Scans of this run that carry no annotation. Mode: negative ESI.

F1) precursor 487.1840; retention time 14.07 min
(259.107 | 100), (487.182 | 76), (73.040 | 69), (215.931 | 40), (85.040 | 10), (173.058 | 10), (446.996 | 6), (426.984 | 6), (113.966 | 4), (79.936 | 4)

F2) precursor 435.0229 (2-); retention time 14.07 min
(435.024 | 100), (347.012 | 2), (327.004 | 2), (374.988 | 1), (219.099 | 1), (395.003 | 1), (415.021 | 1), (354.980 | 1), (219.075 | 1), (60.585 | 1), (414.980 | 1), (306.999 | 1), (79.050 | 1), (262.467 | 1), (96.231 | 1), (292.233 | 1), (57.303 | 1), (91.155 | 1)

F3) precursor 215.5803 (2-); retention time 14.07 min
(125.873 | 100), (157.863 | 28), (194.987 | 14), (166.992 | 9), (182.860 | 8), (219.090 | 8), (126.880 | 8), (170.871 | 5), (128.995 | 5), (195.006 | 4), (122.893 | 4), (197.119 | 4), (127.870 | 4), (159.042 | 3), (61.987 | 2), (116.995 | 2), (153.129 | 2), (167.009 | 2), (60.583 | 2), (186.999 | 2), (67.320 | 2), (69.624 | 2)

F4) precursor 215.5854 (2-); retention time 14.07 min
(125.873 | 100), (157.863 | 25), (194.987 | 12), (126.880 | 8), (182.859 | 7), (166.992 | 7), (128.995 | 4), (170.871 | 4), (153.128 | 4), (195.006 | 3), (60.754 | 3), (116.995 | 2), (122.893 | 2), (197.117 | 2), (159.042 | 2), (127.870 | 2), (149.001 | 2), (61.987 | 2), (189.731 | 2), (154.995 | 1)

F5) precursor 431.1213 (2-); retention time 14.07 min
(231.075 | 100), (199.037 | 72), (173.058 | 41), (431.115 | 23), (215.966 | 21), (411.001 | 19), (215.940 | 18), (390.995 | 16), (370.995 | 7), (60.752 | 6), (171.056 | 5), (116.928 | 5), (231.010 | 4), (130.490 | 4), (301.705 | 4), (50.741 | 4), (81.341 | 4), (143.050 | 4), (125.196 | 4), (262.264 | 4), (204.323 | 3), (70.171 | 3)

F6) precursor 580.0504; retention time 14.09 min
(580.050 | 100), (367.036 | 9), (560.045 | 2), (559.036 | 2), (60.936 | 2), (491.049 | 1), (423.718 | 1), (303.962 | 1), (236.745 | 1), (181.960 | 1), (511.056 | 1)

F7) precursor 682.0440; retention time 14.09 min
(453.034 | 100), (682.043 | 52), (213.015 | 46), (143.011 | 23), (219.088 | 13), (219.113 | 9), (650.056 | 5), (379.242 | 5), (301.695 | 5), (624.129 | 4), (80.005 | 4), (160.842 | 4)

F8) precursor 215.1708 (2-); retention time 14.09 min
(125.872 | 100), (157.863 | 30), (194.987 | 25), (182.859 | 20), (166.992 | 15), (126.880 | 8), (128.995 | 6), (195.006 | 5), (197.118 | 5), (116.995 | 5), (153.128 | 5), (122.894 | 5), (170.870 | 4), (60.936 | 4), (164.995 | 3), (60.939 | 3), (127.871 | 3), (167.008 | 3), (159.042 | 3), (170.944 | 3), (169.463 | 3), (59.473 | 2)

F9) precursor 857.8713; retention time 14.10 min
(857.875 | 100), (218.163 | 78), (218.137 | 36), (256.784 | 23), (184.876 | 21), (547.059 | 20)

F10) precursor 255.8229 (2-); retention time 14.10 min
(219.846 | 100), (201.835 | 2), (112.985 | 2), (217.849 | 1), (255.822 | 1), (218.155 | 1)

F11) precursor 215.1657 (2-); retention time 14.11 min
(125.872 | 100), (194.988 | 32), (157.863 | 27), (182.859 | 25), (166.992 | 19), (128.996 | 8), (195.007 | 7), (126.881 | 7), (159.043 | 6), (60.939 | 5), (122.894 | 4), (197.118 | 4), (215.167 | 4), (60.935 | 4), (182.840 | 3), (153.128 | 3), (116.996 | 3), (170.871 | 3), (153.091 | 3), (207.948 | 2), (186.899 | 2), (145.289 | 2)

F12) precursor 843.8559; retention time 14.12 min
(843.855 | 100), (218.918 | 82), (564.438 | 20), (339.829 | 18)

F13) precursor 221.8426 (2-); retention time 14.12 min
(221.843 | 100), (162.839 | 25), (176.837 | 5), (217.486 | 3), (203.832 | 2), (161.894 | 2), (121.029 | 2), (118.899 | 1), (154.992 | 1), (145.898 | 1), (176.904 | 1), (204.883 | 1), (177.913 | 1), (189.889 | 1), (99.925 | 1), (219.846 | 1), (202.888 | 1), (141.869 | 1), (186.872 | 1), (200.997 | 1), (60.641 | 1), (160.885 | 1)

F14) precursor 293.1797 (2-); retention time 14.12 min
(293.180 | 100), (96.959 | 50), (252.987 | 5), (272.999 | 5), (60.942 | 3), (244.983 | 2), (193.160 | 2), (92.995 | 2), (164.836 | 1), (233.003 | 1), (162.838 | 1), (178.993 | 1), (242.986 | 1), (301.647 | 1), (59.616 | 1), (68.837 | 1), (118.244 | 1), (104.426 | 1), (153.113 | 1), (216.991 | 1), (54.463 | 1), (130.992 | 1)

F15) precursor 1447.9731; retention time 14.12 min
(279.233 | 100), (708.737 | 55), (152.995 | 54), (277.216 | 33), (415.225 | 20), (281.246 | 19), (865.868 | 18), (578.119 | 17), (251.965 | 17), (240.862 | 15)

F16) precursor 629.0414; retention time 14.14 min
(629.040 | 100), (60.945 | 3), (609.032 | 3), (102.973 | 2)

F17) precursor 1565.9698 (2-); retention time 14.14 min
(219.093 | 100), (173.121 | 32), (263.289 | 30), (607.057 | 29), (194.150 | 28), (275.982 | 27), (275.152 | 27)

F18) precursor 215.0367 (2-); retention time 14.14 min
(125.873 | 100), (194.988 | 39), (182.859 | 32), (157.862 | 26), (166.992 | 20), (128.995 | 13), (219.097 | 10), (195.007 | 7), (153.128 | 7), (126.881 | 7), (159.042 | 6), (116.995 | 6), (175.001 | 5), (170.871 | 5), (187.000 | 4), (60.584 | 4), (99.925 | 4), (122.893 | 4), (167.009 | 4), (181.356 | 3), (171.140 | 3), (190.336 | 3)

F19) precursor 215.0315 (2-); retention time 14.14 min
(125.873 | 100), (194.988 | 42), (182.859 | 39), (157.863 | 30), (166.992 | 20), (128.995 | 12), (159.042 | 11), (219.089 | 11), (126.880 | 10), (153.128 | 8), (195.006 | 8), (197.119 | 8), (60.584 | 7), (116.995 | 6), (167.009 | 5), (164.996 | 5), (170.870 | 4), (215.033 | 4), (115.920 | 4), (187.000 | 4), (92.995 | 4), (107.803 | 3)

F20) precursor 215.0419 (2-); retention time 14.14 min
(125.872 | 100), (194.987 | 46), (182.860 | 35), (157.862 | 26), (166.992 | 25), (128.995 | 12), (219.080 | 10), (159.042 | 9), (195.007 | 8), (197.119 | 7), (170.870 | 7), (122.893 | 6), (60.582 | 6), (126.880 | 6), (153.128 | 6), (116.995 | 5), (186.896 | 5), (164.995 | 4), (171.103 | 4), (147.005 | 4), (145.510 | 4), (142.408 | 3)

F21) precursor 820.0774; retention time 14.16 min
(820.081 | 100), (119.966 | 17), (185.141 | 16), (225.249 | 15), (137.978 | 15), (109.921 | 14), (213.187 | 13)

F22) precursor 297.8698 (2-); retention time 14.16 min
(261.893 | 100), (219.845 | 45), (260.885 | 33), (246.869 | 21), (217.402 | 6), (228.903 | 5), (297.870 | 4), (217.427 | 4), (242.919 | 4), (134.894 | 3), (125.872 | 3), (259.897 | 3), (112.985 | 3), (210.893 | 2), (301.661 | 2), (60.646 | 2), (220.852 | 2), (184.876 | 2), (202.888 | 2), (183.013 | 2), (184.757 | 2), (68.995 | 1)

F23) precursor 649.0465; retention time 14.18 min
(649.047 | 100), (435.024 | 22), (60.937 | 4), (629.043 | 4), (213.015 | 3), (580.045 | 3), (367.017 | 2), (387.026 | 2), (455.308 | 2), (347.013 | 2), (405.018 | 2), (463.186 | 2), (581.372 | 1), (66.929 | 1), (82.972 | 1), (89.983 | 1)

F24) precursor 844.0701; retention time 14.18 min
(338.741 | 100), (258.274 | 100), (521.829 | 95), (74.947 | 89)

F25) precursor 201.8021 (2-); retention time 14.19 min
(164.836 | 100), (201.802 | 83), (159.893 | 32), (166.833 | 29), (219.845 | 3), (141.868 | 2), (158.893 | 2), (160.892 | 2)

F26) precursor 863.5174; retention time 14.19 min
(213.014 | 100), (303.853 | 39), (396.145 | 34), (452.552 | 33), (815.979 | 33), (282.144 | 32)

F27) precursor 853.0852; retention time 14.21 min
(853.091 | 100), (709.327 | 48), (60.943 | 45), (213.015 | 35), (287.075 | 19), (617.976 | 18), (164.925 | 15), (162.942 | 14)

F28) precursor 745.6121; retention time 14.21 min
(60.934 | 100), (334.995 | 56), (281.250 | 55), (442.905 | 51), (61.028 | 43), (93.958 | 42)

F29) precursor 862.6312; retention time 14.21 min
(213.015 | 100), (60.936 | 81), (60.932 | 70), (702.014 | 53), (154.134 | 42), (502.023 | 39), (243.137 | 35), (99.949 | 35)

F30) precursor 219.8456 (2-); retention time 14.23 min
(219.846 | 100), (160.842 | 16), (159.894 | 2), (129.867 | 2), (202.887 | 2), (218.103 | 1), (184.876 | 1), (201.835 | 1), (158.885 | 1), (201.879 | 1), (143.898 | 1), (166.865 | 1), (187.890 | 1), (237.855 | 1)

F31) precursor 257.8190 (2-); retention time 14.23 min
(221.842 | 100), (219.846 | 46), (257.820 | 3), (203.832 | 2), (219.821 | 1), (99.925 | 1), (218.105 | 1), (181.838 | 1)

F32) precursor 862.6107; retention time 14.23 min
(60.937 | 100), (213.013 | 89), (702.294 | 88), (702.406 | 56), (228.881 | 49)

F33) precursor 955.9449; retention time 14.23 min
(955.948 | 100), (701.319 | 68), (130.932 | 50), (675.053 | 47)

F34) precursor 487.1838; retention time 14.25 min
(259.107 | 100), (73.040 | 72), (487.184 | 60), (215.935 | 42), (173.058 | 8), (85.040 | 7), (307.249 | 4), (160.843 | 4), (169.834 | 4), (342.835 | 4), (284.778 | 4), (292.328 | 4), (128.839 | 4), (170.928 | 4), (64.898 | 3)

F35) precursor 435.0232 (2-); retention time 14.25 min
(435.023 | 100), (219.080 | 2), (327.005 | 2), (347.012 | 2), (415.016 | 2), (354.986 | 1), (374.989 | 1), (394.996 | 1), (60.584 | 1), (163.713 | 1), (401.936 | 1), (385.132 | 1), (143.073 | 1), (424.760 | 1), (73.746 | 1), (172.920 | 1), (104.918 | 1), (61.675 | 1), (178.070 | 1)

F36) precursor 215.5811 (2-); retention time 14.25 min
(125.872 | 100), (157.863 | 27), (194.987 | 14), (182.860 | 8), (126.881 | 7), (166.992 | 7), (219.081 | 5), (170.870 | 4), (128.995 | 4), (195.006 | 4), (159.042 | 4), (60.935 | 3), (60.938 | 2), (153.128 | 2), (61.987 | 2), (197.117 | 2), (116.994 | 2), (147.006 | 2), (223.658 | 2), (203.942 | 2), (152.175 | 2), (69.462 | 2)

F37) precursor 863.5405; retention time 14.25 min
(219.091 | 100), (213.014 | 43), (219.065 | 35), (435.020 | 33), (515.694 | 25), (280.978 | 24), (176.100 | 23), (323.047 | 21), (591.235 | 21), (525.977 | 18), (137.867 | 18)

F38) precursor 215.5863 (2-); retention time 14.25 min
(125.872 | 100), (157.862 | 28), (194.988 | 16), (182.859 | 10), (219.068 | 8), (166.991 | 8), (126.880 | 7), (128.995 | 5), (170.870 | 4), (195.006 | 4), (153.127 | 4), (197.118 | 3), (116.995 | 3), (60.582 | 2), (159.042 | 2), (122.893 | 2), (61.987 | 2), (100.299 | 2), (55.018 | 2), (58.767 | 2)

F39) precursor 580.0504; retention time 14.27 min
(580.050 | 100), (367.037 | 8), (559.038 | 2), (60.937 | 2), (560.043 | 1), (491.045 | 1), (229.104 | 1), (139.855 | 1), (511.053 | 1), (183.837 | 1)

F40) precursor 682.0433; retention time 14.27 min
(453.033 | 100), (682.041 | 47), (215.963 | 40), (213.015 | 38), (143.011 | 13), (650.057 | 7), (122.048 | 4), (518.989 | 4), (411.067 | 4)

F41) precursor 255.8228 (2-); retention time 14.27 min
(219.846 | 100), (201.835 | 2), (255.823 | 2), (112.985 | 2), (217.850 | 2), (219.088 | 1), (68.995 | 1)

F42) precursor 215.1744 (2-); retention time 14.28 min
(125.872 | 100), (194.987 | 28), (157.862 | 28), (182.860 | 28), (166.992 | 16), (219.087 | 11), (128.995 | 7), (195.007 | 7), (126.880 | 5), (170.870 | 5), (116.995 | 4), (197.118 | 4), (153.128 | 4), (122.893 | 3), (60.583 | 3), (159.042 | 3), (186.999 | 3), (66.031 | 2), (154.994 | 2), (186.897 | 2), (169.930 | 2), (167.006 | 2)

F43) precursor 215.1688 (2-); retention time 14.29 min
(125.873 | 100), (194.987 | 32), (157.862 | 30), (182.859 | 26), (166.992 | 19), (219.097 | 10), (128.995 | 9), (126.880 | 9), (195.007 | 7), (122.893 | 5), (167.010 | 4), (153.128 | 4), (215.165 | 4), (197.118 | 4), (116.995 | 4), (99.924 | 3), (159.042 | 3), (59.013 | 3), (171.102 | 3), (186.898 | 3), (60.582 | 3), (60.585 | 2)

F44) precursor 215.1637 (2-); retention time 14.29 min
(125.872 | 100), (194.988 | 29), (157.863 | 26), (182.859 | 25), (166.993 | 19), (126.880 | 10), (128.995 | 7), (195.007 | 7), (60.936 | 5), (159.043 | 5), (167.010 | 4), (153.128 | 4), (116.995 | 4), (170.870 | 3), (215.167 | 3), (170.945 | 3), (122.894 | 3), (197.118 | 3), (103.756 | 2), (191.859 | 2), (125.529 | 2), (55.733 | 2)

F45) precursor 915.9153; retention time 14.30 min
(915.909 | 100), (708.997 | 69), (896.460 | 25), (844.172 | 22), (260.010 | 21), (128.963 | 21), (206.014 | 20), (206.848 | 17)

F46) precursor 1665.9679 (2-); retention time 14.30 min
(712.698 | 100), (712.551 | 94), (430.727 | 49), (157.411 | 43)

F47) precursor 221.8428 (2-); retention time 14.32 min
(221.843 | 100), (162.839 | 23), (176.837 | 5), (203.832 | 2), (219.111 | 2), (161.893 | 2), (121.028 | 2), (154.992 | 1), (177.035 | 1), (176.905 | 1), (99.925 | 1), (145.899 | 1), (160.886 | 1), (204.884 | 1), (177.912 | 1), (60.584 | 1), (201.880 | 1), (203.875 | 1), (186.874 | 1), (155.996 | 1), (118.899 | 1)

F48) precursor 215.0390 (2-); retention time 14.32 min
(125.873 | 100), (194.987 | 38), (182.859 | 37), (157.863 | 30), (166.992 | 23), (219.094 | 12), (128.995 | 11), (195.007 | 11), (122.893 | 7), (159.042 | 7), (126.881 | 7), (116.995 | 6), (197.118 | 5), (153.128 | 5), (164.996 | 4), (171.103 | 4), (60.582 | 4), (53.167 | 3), (101.655 | 3), (54.776 | 3), (59.933 | 3), (126.128 | 3)

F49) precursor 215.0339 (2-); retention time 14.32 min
(125.873 | 100), (194.988 | 42), (182.859 | 37), (166.992 | 29), (157.863 | 23), (219.106 | 13), (128.995 | 13), (195.007 | 10), (159.043 | 9), (126.881 | 8), (153.128 | 7), (116.995 | 7), (164.996 | 5), (215.034 | 5), (197.118 | 5), (122.894 | 4), (60.584 | 4), (187.000 | 4), (89.277 | 3), (175.000 | 3), (229.825 | 3), (170.871 | 3)

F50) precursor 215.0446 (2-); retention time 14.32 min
(125.872 | 100), (194.988 | 38), (182.860 | 36), (166.992 | 26), (157.863 | 23), (219.085 | 14), (128.995 | 11), (159.042 | 8), (195.007 | 8), (116.995 | 7), (153.128 | 7), (164.996 | 6), (171.102 | 6), (122.893 | 5), (60.581 | 5), (126.881 | 5), (170.870 | 5), (175.001 | 4), (147.005 | 4), (67.991 | 3), (109.651 | 3), (93.493 | 3)

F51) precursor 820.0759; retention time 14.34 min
(215.762 | 100), (820.078 | 61), (583.022 | 9), (59.900 | 9), (131.895 | 8), (145.838 | 7)

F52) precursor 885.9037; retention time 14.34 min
(215.329 | 100), (885.904 | 61), (141.608 | 9), (98.829 | 9), (221.057 | 8), (703.529 | 8), (188.680 | 8)

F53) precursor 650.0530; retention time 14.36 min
(650.051 | 100), (213.014 | 12), (435.023 | 8), (436.027 | 6), (60.934 | 6), (367.025 | 2), (60.937 | 2), (406.830 | 2), (311.964 | 2), (581.055 | 2), (100.903 | 2)

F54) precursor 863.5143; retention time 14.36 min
(213.015 | 100), (78.959 | 37), (163.012 | 34)

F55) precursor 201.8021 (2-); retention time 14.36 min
(164.836 | 100), (201.802 | 86), (159.893 | 35), (166.833 | 30), (141.867 | 3), (219.845 | 2), (160.892 | 2), (217.489 | 2), (158.892 | 1), (99.925 | 1)

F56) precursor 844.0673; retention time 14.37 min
(60.935 | 100), (702.268 | 52), (574.668 | 39)

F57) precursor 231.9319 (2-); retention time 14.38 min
(175.942 | 100), (99.925 | 91), (115.920 | 66), (187.942 | 60), (116.928 | 54), (186.934 | 48), (143.952 | 48), (127.870 | 43), (100.933 | 38), (129.936 | 34), (142.944 | 31), (84.938 | 29), (144.923 | 27), (159.860 | 14), (218.924 | 13), (147.947 | 11), (157.931 | 10), (113.941 | 9), (85.946 | 7), (128.877 | 6), (128.928 | 6), (160.046 | 6)

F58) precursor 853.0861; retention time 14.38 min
(853.085 | 100), (60.943 | 50), (708.547 | 47), (708.676 | 35), (127.925 | 21), (677.053 | 20), (118.001 | 18)

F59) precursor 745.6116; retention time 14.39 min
(702.460 | 100), (301.711 | 96), (60.935 | 92), (60.932 | 61), (151.142 | 51), (270.282 | 46), (372.180 | 44)

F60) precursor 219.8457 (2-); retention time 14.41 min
(219.846 | 100), (160.842 | 16), (129.866 | 2), (159.894 | 2), (143.898 | 2), (202.888 | 1), (184.876 | 1), (201.835 | 1), (158.885 | 1), (201.880 | 1), (60.936 | 1), (187.888 | 1), (125.872 | 1), (161.857 | 1)

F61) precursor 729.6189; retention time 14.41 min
(60.943 | 100), (709.125 | 97), (708.992 | 46), (175.023 | 36), (441.013 | 33)

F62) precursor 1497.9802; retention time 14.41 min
(279.233 | 100), (218.104 | 58), (152.995 | 53), (281.249 | 28), (415.225 | 27), (1300.563 | 16), (808.149 | 15), (651.032 | 14), (615.171 | 14), (217.965 | 13)

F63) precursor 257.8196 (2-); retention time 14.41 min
(221.843 | 100), (219.846 | 45), (257.821 | 2), (219.007 | 2), (203.832 | 1), (99.925 | 1)

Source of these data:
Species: Danio rerio
Mass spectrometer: Thermo Q Exactive HF-X Orbitrap
Genotype: tango2 mutant
Time: 4 weeks
Material: muscle
Method: reversed phase C18, positive/negative switching, lipidomics
This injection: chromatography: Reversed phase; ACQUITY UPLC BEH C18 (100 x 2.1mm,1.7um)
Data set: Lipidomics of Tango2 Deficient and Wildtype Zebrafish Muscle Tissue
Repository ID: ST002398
